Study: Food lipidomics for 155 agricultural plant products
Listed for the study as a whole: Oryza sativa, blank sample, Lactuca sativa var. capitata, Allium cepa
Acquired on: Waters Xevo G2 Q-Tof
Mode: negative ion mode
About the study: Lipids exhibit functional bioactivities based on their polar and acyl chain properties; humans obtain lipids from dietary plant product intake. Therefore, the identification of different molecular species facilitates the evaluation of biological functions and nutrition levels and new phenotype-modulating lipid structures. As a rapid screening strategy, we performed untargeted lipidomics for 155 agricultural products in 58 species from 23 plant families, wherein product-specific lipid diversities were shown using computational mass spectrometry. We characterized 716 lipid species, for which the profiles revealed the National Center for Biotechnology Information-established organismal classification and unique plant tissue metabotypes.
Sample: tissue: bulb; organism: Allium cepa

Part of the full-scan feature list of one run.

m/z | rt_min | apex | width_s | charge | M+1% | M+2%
693.450 | 2.25 | 3.5e2 | 3 | - | - | -
399.919 | 2.25 | 2.0e2 | 1 | - | - | -
197.809 | 2.26 | 6.1e2 | 3 | - | - | -
322.715 | 2.26 | 2.6e2 | 2 | - | - | -
672.477 | 2.26 | 1.7e2 | 1 | - | - | -
195.810 | 2.26 | 6.0e2 | 2 | - | - | -
324.715 | 2.27 | 4.7e2 | 1 | - | - | -
164.839 | 2.27 | 1.9e2 | 4 | - | - | -
124.051 | 2.27 | 1.8e2 | 2 | - | - | -
318.713 | 2.28 | 2.9e2 | 5 | - | - | -
210.947 | 2.28 | 2.0e2 | 2 | - | - | -
691.436 | 2.29 | 3.1e2 | 2 | - | - | -
263.893 | 2.29 | 2.6e2 | 2 | - | - | -
169.876 | 2.30 | 3.5e2 | 1 | - | - | -
144.887 | 2.31 | 2.9e2 | 2 | - | - | -
199.810 | 2.31 | 2.8e2 | 1 | - | - | -
611.370 | 2.32 | 3.3e2 | 5 | - | - | -
106.038 | 2.32 | 1.9e2 | 2 | - | - | -
261.896 | 2.33 | 4.4e2 | 2 | - | - | -
123.057 | 2.33 | 2.1e2 | 2 | - | - | -
255.822 | 2.33 | 5.5e2 | 2 | - | - | -
144.881 | 2.34 | 3.5e2 | 5 | - | - | -
303.939 | 2.34 | 3.1e2 | 2 | - | - | -
158.980 | 2.34 | 5.3e2 | 3 | - | - | -
162.840 | 2.34 | 3.2e2 | 5 | - | - | -
137.013 | 2.34 | 2.0e2 | 1 | - | - | -
671.456 | 2.35 | 3.2e2 | 4 | - | - | -
167.837 | 2.35 | 3.1e2 | 2 | - | - | -
101.932 | 2.35 | 2.4e2 | 3 | - | - | -
134.865 | 2.35 | 1.8e2 | 4 | - | - | -
670.456 | 2.35 | 2.8e2 | 2 | - | - | -
182.835 | 2.35 | 1.9e2 | 2 | - | - | -
320.713 | 2.36 | 4.0e2 | 3 | - | - | -
118.925 | 2.36 | 2.4e2 | 2 | - | - | -
223.839 | 2.36 | 1.8e2 | 5 | - | - | -
169.831 | 2.36 | 1.8e2 | 3 | - | - | -
320.721 | 2.38 | 3.4e2 | 3 | - | - | -
297.862 | 2.38 | 3.2e2 | 3 | - | - | -
107.029 | 2.38 | 1.8e2 | 4 | - | - | -
305.938 | 2.38 | 1.8e2 | 2 | - | - | -
263.887 | 2.38 | 4.8e2 | 2 | - | - | -
695.463 | 2.38 | 2.8e2 | 2 | - | - | -
144.922 | 2.38 | 2.5e2 | 3 | - | - | -
322.717 | 2.39 | 4.8e2 | 4 | - | - | -
146.968 | 2.39 | 3.0e2 | 2 | - | - | -
137.007 | 2.39 | 2.2e2 | 4 | - | - | -
691.445 | 2.40 | 2.8e2 | 2 | - | - | -
671.454 | 2.41 | 3.4e2 | 3 | - | - | -
217.848 | 2.42 | 3.0e2 | 2 | - | - | -
182.840 | 2.42 | 2.7e2 | 2 | - | - | -
386.270 | 2.42 | 2.6e2 | 3 | - | - | -
322.712 | 2.42 | 4.9e2 | 3 | - | - | -
200.860 | 2.42 | 2.0e2 | 3 | - | - | -
695.462 | 2.42 | 1.9e2 | 2 | - | - | -
449.271 | 2.43 | 1.7e2 | 1 | - | - | -
693.444 | 2.43 | 3.0e2 | 4 | - | - | -
255.818 | 2.43 | 3.6e2 | 2 | - | - | -
303.934 | 2.43 | 2.5e2 | 2 | - | - | -
386.281 | 2.44 | 2.1e2 | 1 | - | - | -
196.880 | 2.44 | 2.6e2 | 2 | - | - | -
169.874 | 2.44 | 2.5e2 | 2 | - | - | -
144.877 | 2.44 | 2.2e2 | 5 | - | - | -
670.450 | 2.45 | 3.1e2 | 4 | - | - | -
160.843 | 2.45 | 3.4e2 | 3 | - | - | -
324.709 | 2.45 | 2.1e2 | 1 | - | - | -
263.884 | 2.46 | 4.5e2 | 2 | - | - | -
195.812 | 2.46 | 4.1e2 | 2 | - | - | -
299.867 | 2.46 | 2.6e2 | 4 | - | - | -
671.467 | 2.46 | 4.1e2 | 5 | - | - | -
297.866 | 2.47 | 2.7e2 | 7 | - | - | -
695.455 | 2.47 | 1.7e2 | 3 | - | - | -
225.797 | 2.47 | 1.8e2 | 3 | - | - | -
113.037 | 2.47 | 1.8e2 | 2 | - | - | -
257.821 | 2.48 | 5.1e2 | 2 | - | - | -
106.042 | 2.48 | 2.4e2 | 4 | - | - | -
134.038 | 2.49 | 2.3e2 | 2 | - | - | -
195.809 | 2.49 | 3.4e2 | 2 | - | - | -
303.939 | 2.49 | 2.9e2 | 2 | - | - | -
160.839 | 2.49 | 1.9e2 | 2 | - | - | -
320.721 | 2.50 | 5.6e2 | 3 | - | - | -
197.807 | 2.50 | 5.5e2 | 5 | - | - | -
144.923 | 2.50 | 2.2e2 | 4 | - | - | -
263.889 | 2.50 | 3.4e2 | 4 | - | - | -
123.057 | 2.51 | 4.5e2 | 2 | - | - | -
144.886 | 2.51 | 2.5e2 | 2 | - | - | -
144.881 | 2.52 | 4.2e2 | 2 | - | - | -
200.858 | 2.52 | 2.8e2 | 3 | - | - | -
109.036 | 2.53 | 4.9e2 | 1 | - | - | -
297.865 | 2.53 | 3.4e2 | 2 | - | - | -
693.453 | 2.54 | 3.0e2 | 2 | - | - | -
299.863 | 2.54 | 3.7e2 | 2 | - | - | -
672.461 | 2.54 | 1.7e2 | 2 | - | - | -
195.813 | 2.54 | 5.5e2 | 3 | - | - | -
199.804 | 2.55 | 3.1e2 | 5 | - | - | -
134.867 | 2.55 | 1.9e2 | 2 | - | - | -
263.892 | 2.55 | 5.3e2 | 2 | - | - | -
137.009 | 2.55 | 3.7e2 | 1 | - | - | -
448.274 | 2.55 | 1.7e2 | 3 | - | - | -
448.264 | 2.56 | 1.9e2 | 2 | - | - | -
322.716 | 2.56 | 5.6e2 | 6 | - | - | -
